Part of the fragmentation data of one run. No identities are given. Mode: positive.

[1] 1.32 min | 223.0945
#Mass I
105.0319 1605
131.9779 684
157.9772 632
172.0278 737
177.0477 605
186.2292 974
197.0144 1027
199.0431 895
205.1366 789
206.0789 763
207.1328 921
213.1144 658
216.9768 763
223.0947 10000

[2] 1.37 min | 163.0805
#Mass I
100.9900 1613
101.0950 1039
104.0109 1039
105.0306 10000
117.0369 1613
123.0387 609
131.0350 1004
134.9760 681
135.0788 645
140.0395 932
149.0412 1076
161.0953 824

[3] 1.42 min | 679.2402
#Mass I
276.9837 238
337.0151 232
337.0542 219
337.1029 4690
338.1147 833
365.1346 10000
366.1371 1847
367.1496 276
396.0351 200

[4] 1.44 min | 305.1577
#Mass I
105.0207 1014
107.0638 928
111.1117 928
137.0629 956
151.1247 840
245.0536 1188
247.0537 812
253.0488 898
254.7121 812
282.9402 1102
287.0170 840
289.2799 986
301.9234 840
305.1559 10000

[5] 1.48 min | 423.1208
#Mass I
123.0384 1132
139.0388 6074
140.0422 1063
147.0447 2333
160.0527 808
163.9841 1039
165.0509 1455
169.0531 1224
180.9964 1155
223.0963 2217
291.0844 10000
292.0999 1779
317.0618 831
330.9492 993

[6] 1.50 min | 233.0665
#Mass I
90.0453 2083
99.9800 1834
105.0321 10000
168.9724 2001
187.1101 1916
190.9669 2168
191.0314 2751
193.0389 2083
197.0080 2584
205.0144 2584
209.0649 7249
215.0012 3833
215.0255 3833
218.0706 6170

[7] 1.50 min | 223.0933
#Mass I
105.0331 583
117.0560 555
121.0312 695
125.0965 1194
162.1167 667
166.1247 750
170.9682 667
172.0574 667
172.9458 667
176.9917 528
189.1287 611
190.9601 611
208.0269 611
223.0948 10000

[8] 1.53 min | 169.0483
#Mass I
79.0519 628
97.0234 512
111.0025 512
125.0194 721
125.0614 558
126.0306 628
126.9471 488
137.0183 488
141.0546 5234
150.9700 837
153.0940 558
154.0262 1047
163.0842 605
169.0478 10000

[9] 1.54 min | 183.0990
#Mass I
93.0657 1122
97.9674 3640
113.9632 2449
123.0470 1462
123.0794 1990
125.0599 1344
131.9697 969
137.0975 919
141.9562 2739
147.0794 867
155.1090 969
159.9687 7144
165.0900 3130
183.1000 10000

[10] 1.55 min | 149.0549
#Mass I
77.0370 764
105.0327 10000
121.0315 340
126.0399 807

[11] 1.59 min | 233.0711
#Mass I
105.0296 10000
136.8767 6498
164.9870 7998
183.0245 5251
191.0643 5747
197.0085 5000
210.0733 9250
215.0234 5251
216.0308 4501
218.0724 5499
226.9593 5251

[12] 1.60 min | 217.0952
#Mass I
95.0500 952
105.0329 8335
144.0788 10000
145.0720 952
163.1234 1055
167.0603 1088
171.0878 1428
173.0903 952
183.1011 3298
195.0442 1088
197.0133 1769
201.1143 2722
204.0549 2585
215.0122 1361

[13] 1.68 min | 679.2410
#Mass I
139.0370 255
324.0829 225
337.1061 7314
338.1054 876
365.1362 10000
366.1407 2089
367.1402 299
368.1485 247
379.1045 217
449.2038 247
468.1107 210
510.0495 247
638.9465 255

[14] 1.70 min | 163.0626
#Mass I
77.0217 769
105.0332 10000
117.0544 734
117.9796 734
120.0452 839
125.0354 1433
133.0156 944
134.0395 909
139.0324 1119
152.0312 1119

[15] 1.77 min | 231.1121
#Mass I
77.0359 3606
80.0954 2925
82.0123 2585
105.0348 2788
143.0712 2449
158.0948 7617
185.0470 2380
188.0666 4014
202.8244 2313
209.0465 3062
214.0842 5918
215.0213 4082
215.0599 2585
231.1101 10000

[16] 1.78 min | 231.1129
#Mass I
105.0331 3396
132.0809 1339
146.0573 1388
158.0947 10000
161.0785 1339
162.9913 1339
168.0761 1818
179.0008 2249
196.0712 1818
203.0190 1436
214.0564 1483
214.0827 3828
215.0928 1675
231.1138 6460

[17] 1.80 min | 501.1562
#Mass I
137.0584 1549
141.0551 845
145.0113 873
149.0580 901
185.0826 1691
312.9887 958
313.1285 873
318.0388 873
330.1150 845
355.0510 873
403.1109 845
422.3820 1465
498.1608 958
501.1540 10000

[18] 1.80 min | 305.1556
#Mass I
81.9172 713
105.0316 525
137.0527 1482
138.0578 807
155.0292 525
161.0550 507
181.0641 525
184.0740 900
221.2408 600
227.0737 638
244.9975 488
283.0247 807
289.1494 507
305.1562 10000

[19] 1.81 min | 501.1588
#Mass I
137.0541 897
165.0542 897
190.9886 862
192.9765 931
221.0841 862
249.1074 1138
261.0982 1104
267.0553 1724
270.0346 1035
295.0850 862
318.0386 1069
396.6507 931
484.2166 1000
501.1620 10000

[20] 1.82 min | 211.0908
#Mass I
81.0686 641
105.0322 3398
110.0569 466
123.0428 679
129.0729 932
143.0004 524
143.0551 524
149.0589 10000
150.0611 1437
166.1388 524
168.0662 621
180.0543 660
195.1221 912
211.0899 524

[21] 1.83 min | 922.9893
#Mass I
229.9194 1238
245.9366 1848
247.9319 2545
250.9138 1134
319.9293 1008
321.9302 2759
433.9432 1088
453.9483 1974
545.9563 1163
565.9649 3179
657.9688 1065
677.9761 6436
789.9909 10000
790.9932 1705

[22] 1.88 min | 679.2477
#Mass I
135.0387 204
337.1039 3743
338.1117 378
365.1357 10000
366.1363 1433
367.1369 264
591.6025 216

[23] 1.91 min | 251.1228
#Mass I
77.0397 845
105.0329 3293
145.0652 1137
151.0406 787
151.1209 1050
169.0736 758
181.0394 699
181.0823 641
185.1319 991
205.0438 671
206.1226 641
207.0745 729
220.0835 845
251.1241 10000

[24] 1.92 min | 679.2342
#Mass I
84.0543 204
214.9571 225
226.9583 232
280.0054 260
316.9479 260
337.1033 5200
338.1000 1047
365.1359 10000
366.0928 295
366.1380 2123
615.0599 218

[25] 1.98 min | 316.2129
#Mass I
102.0906 953
105.0312 1038
123.1155 395
149.0589 10000
150.0620 1522
316.2105 1276

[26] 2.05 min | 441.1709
#Mass I
79.0514 914
117.0712 800
178.9818 886
184.0351 1028
209.0808 800
233.0788 1515
243.1216 829
261.0738 829
279.0874 800
293.1624 1000
327.0806 800
402.9715 857
420.2594 857
441.1716 10000

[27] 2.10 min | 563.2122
#Mass I
149.0549 854
211.0704 676
247.0541 551
251.1249 10000
252.1273 1761
279.9819 587
323.1461 783
337.1053 1797
351.1415 480
379.1173 534
391.0808 534
418.3915 587
455.1278 729
560.3273 534

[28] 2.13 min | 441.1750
#Mass I
138.0743 936
181.9984 1268
185.0298 967
225.0786 997
229.1618 1420
233.0727 3474
259.0770 1238
286.1211 1178
290.0689 1088
296.8658 1268
314.9995 1238
409.1323 1027
421.2023 1088
441.1738 10000

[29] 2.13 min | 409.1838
#Mass I
139.1144 707
198.0643 682
203.0741 884
244.0849 833
255.0990 707
261.0763 859
277.0379 732
283.0273 833
364.0873 808
365.1510 1414
391.1974 2273
407.1800 1414
407.2430 833
409.1847 10000

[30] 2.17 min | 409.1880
#Mass I
165.0621 665
168.9321 443
190.1275 443
217.0724 443
222.1442 490
228.0589 443
264.1819 506
285.1364 712
297.1117 570
301.1294 522
323.2118 522
366.6537 601
391.1884 2184
409.1844 10000

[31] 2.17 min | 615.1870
#Mass I
149.0449 426
187.0897 515
235.0825 721
257.0767 412
291.1832 456
301.0718 2485
337.0579 515
337.1051 10000
338.1059 2220
345.1252 559
377.0948 441
445.4579 456
495.5612 441
593.9009 471

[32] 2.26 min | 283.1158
#Mass I
125.0580 461
140.0853 692
153.1296 478
169.0755 758
207.1019 758
213.8954 659
233.0603 527
247.1396 758
259.0239 461
265.0387 709
265.1445 1087
281.0505 527
281.1449 659
283.1143 10000

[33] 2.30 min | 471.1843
#Mass I
129.0505 801
149.0618 850
177.0450 874
178.9994 825
181.0512 801
233.0798 1602
234.0857 1699
243.0950 1044
299.0923 995
373.0691 801
397.0804 995
414.0946 825
469.1692 1141
471.1822 10000

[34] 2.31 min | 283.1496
#Mass I
105.0341 286
111.0774 278
122.0565 246
143.0722 237
149.9477 344
151.0421 295
155.1134 319
183.1097 254
195.8949 327
205.0741 262
258.9218 286
265.1384 614
281.1383 1187
283.1509 10000

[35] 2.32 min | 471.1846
#Mass I
86.0975 786
190.0914 786
234.0115 958
234.0897 1032
261.1057 983
273.9907 762
277.1315 786
283.1618 1007
335.1599 1302
397.1761 1105
456.1480 1105
469.1248 1351
469.1569 1057
471.1861 10000

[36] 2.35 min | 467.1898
#Mass I
149.0574 956
166.0867 775
216.0690 797
261.0910 820
278.0001 752
311.1641 752
355.1444 889
418.1325 911
444.5154 1116
449.1788 934
450.1406 797
464.2478 934
465.2172 865
467.1923 10000

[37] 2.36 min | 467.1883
#Mass I
214.1090 591
221.0804 557
222.0850 782
255.1214 591
291.1273 609
305.0954 1096
337.2006 557
355.2607 782
375.0541 643
417.1781 626
447.1975 609
464.1924 922
465.2117 748
467.1917 10000

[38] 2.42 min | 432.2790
#Mass I
89.0590 4014
132.0978 876
133.0840 3650
221.1299 1077
233.0786 931
327.1992 803
358.0741 803
371.2095 767
415.1596 767
415.2538 10000
416.2495 1095
423.2160 748
430.2857 821
432.2816 5093

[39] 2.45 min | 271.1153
#Mass I
84.0426 844
105.0349 626
162.0872 602
206.0159 819
211.0937 940
215.1343 1349
216.9804 626
217.1125 674
225.0430 795
233.0934 651
233.1235 674
235.0627 819
237.0820 674
271.1146 10000

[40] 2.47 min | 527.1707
#Mass I
169.0517 796
181.0538 848
195.0313 1038
213.0451 779
231.0533 1246
249.0643 2612
271.1148 2059
277.0972 900
281.1003 727
281.1356 744
301.1105 1332
317.0898 1920
423.1325 934
527.1676 10000

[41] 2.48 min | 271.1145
#Mass I
149.0575 375
165.0726 413
177.0021 375
181.0925 537
211.0071 737
215.1241 1188
218.0618 425
229.0189 1138
237.1101 700
247.0255 3999
249.0630 525
249.1454 500
265.0329 1675
271.1152 10000

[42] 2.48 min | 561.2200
#Mass I
167.0718 353
195.0316 759
213.0433 2024
231.0531 3254
232.0555 269
249.0649 3350
337.1041 368
387.1325 10000
388.1348 1564
389.1318 311
391.1306 254
405.1415 335

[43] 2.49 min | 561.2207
#Mass I
163.0749 469
195.0345 278
213.0418 1448
231.0537 2830
232.0550 458
247.0976 242
249.0650 3059
337.1047 1288
338.0990 556
385.1639 314
387.1310 10000
388.1349 2323
389.1323 350
405.1403 443

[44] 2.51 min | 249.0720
#Mass I
109.0990 606
116.0617 563
144.0648 584
164.0679 584
171.1051 584
172.9765 649
175.0743 823
175.0960 1212
176.0296 801
183.0559 541
194.1258 649
197.0065 649
233.0836 649
249.0714 10000

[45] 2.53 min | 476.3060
#Mass I
89.0546 1697
133.0860 3379
177.1107 1393
267.1566 2883
268.1584 897
298.0753 579
391.1140 1283
415.2467 745
459.2143 538
459.2787 10000
460.2814 2152
461.2675 565
474.1739 662
476.3097 6099

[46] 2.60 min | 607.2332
#Mass I
189.0519 588
265.1091 184
267.1539 184
293.1394 341
295.1485 167
337.1130 204
365.1384 721
366.1456 271
429.1492 411
444.1725 561
445.1821 855
446.1950 381
605.2206 4590
607.2372 10000

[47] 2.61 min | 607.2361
#Mass I
182.0792 151
189.0513 326
238.0289 148
291.1145 338
293.1309 154
294.1402 157
337.1072 400
338.1062 151
365.1367 646
444.1684 246
445.1837 1039
446.1891 264
605.2213 1978
607.2357 10000

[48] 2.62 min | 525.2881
#Mass I
90.0620 103
133.0885 109
181.0472 1034
185.0795 180
189.0923 88
199.0617 114
219.1003 468
220.1055 141
265.1625 111
281.1337 307
337.0946 109
343.1027 133
522.3411 124
525.2888 10000

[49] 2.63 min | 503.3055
#Mass I
89.0582 10000
107.0679 1063
115.0558 750
133.0864 7251
175.0976 1937
177.1113 5562
193.0838 1042
221.1341 1229
276.0953 875
279.1159 875
281.1507 917
327.1930 1166
501.2744 750
503.3001 7456

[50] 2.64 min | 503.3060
#Mass I
89.0577 7427
131.0704 1117
133.0845 8672
175.0947 886
177.1121 7144
178.1214 886
221.1333 1365
233.0817 869
265.1655 1099
267.1590 851
291.1178 1205
309.1901 1312
415.2558 851
503.3073 10000

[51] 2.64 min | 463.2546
#Mass I
202.1257 907
231.1016 829
232.1037 933
248.1285 2500
281.1530 1075
347.1579 1528
347.1951 1205
420.1734 868
420.2093 3887
421.2110 1036
435.2596 1075
446.2311 4197
448.2531 881
463.2526 10000

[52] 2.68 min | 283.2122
#Mass I
105.0317 693
112.0863 9385
123.0428 942
127.1146 541
156.0109 1201
163.1112 465
219.1381 465
225.1071 509
247.1353 498
265.1453 1580
267.1744 671
275.0914 465
281.1259 704
283.2119 10000

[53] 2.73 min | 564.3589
#Mass I
89.0581 2944
133.0852 3386
177.1096 1061
178.1140 548
249.1208 486
267.1613 637
307.1530 522
337.1030 1371
338.1075 654
356.0454 645
366.1365 522
547.3286 5977
548.3344 2281
564.3611 10000

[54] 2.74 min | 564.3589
#Mass I
89.0577 6875
90.0609 1385
133.0861 5107
143.0855 1440
187.0781 1522
249.1086 3044
323.1502 2418
337.1049 1494
365.1392 2961
460.0624 1467
547.3328 9023
548.3206 2854
561.1887 1440
564.3624 10000

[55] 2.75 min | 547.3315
#Mass I
87.0425 817
89.0564 3435
133.0857 2404
135.0936 863
177.1084 1987
233.0796 1433
249.1091 909
265.1672 847
279.0551 955
307.1515 909
337.1036 10000
338.1041 1587
503.3062 847
547.3331 5933

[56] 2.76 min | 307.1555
#Mass I
114.8699 5234
134.9955 4926
135.0913 4926
136.0740 5694
141.0750 4770
164.0677 8463
208.0909 5234
214.7852 6002
228.0364 5078
239.1071 7234
245.0659 10000
263.0794 5078
265.0801 8775
283.0355 6154

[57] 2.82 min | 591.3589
#Mass I
89.0585 3174
107.0685 1587
133.0836 10000
163.0740 1497
177.1097 6050
221.1411 1348
267.1500 2306
309.1861 1407
327.1509 1556
365.1395 2125
372.2347 1467
443.2755 1377
460.1360 1348
591.3611 9189

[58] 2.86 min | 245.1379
#Mass I
81.0693 176
83.0836 408
97.0995 1155
107.0866 188
125.0949 2269
126.0954 249
143.1024 150
153.0919 318
171.0991 936
189.1122 2363
190.1159 328
227.1281 1787
228.1317 375
245.1388 10000

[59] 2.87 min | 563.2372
#Mass I
209.0478 1609
227.0579 2432
245.0679 4321
246.0725 1001
261.0447 739
263.0819 3003
301.0956 2910
302.0948 795
319.1071 10000
320.1094 1356
321.1029 552
337.1068 2283
445.1907 739
563.2386 8691

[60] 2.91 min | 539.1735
#Mass I
87.0425 1154
137.0567 1479
181.0483 1154
209.0870 1569
233.0767 2664
329.0775 1893
337.1076 2130
338.1060 1213
365.1891 1124
375.1782 1154
507.5119 1124
536.1653 1124
537.2635 1390
539.1701 10000

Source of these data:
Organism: Homo sapiens
MS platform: maXis
Preparation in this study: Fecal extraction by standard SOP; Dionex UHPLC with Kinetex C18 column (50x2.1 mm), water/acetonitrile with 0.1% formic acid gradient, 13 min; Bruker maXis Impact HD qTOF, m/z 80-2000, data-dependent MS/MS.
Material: feces
Study: Danone fermentation study
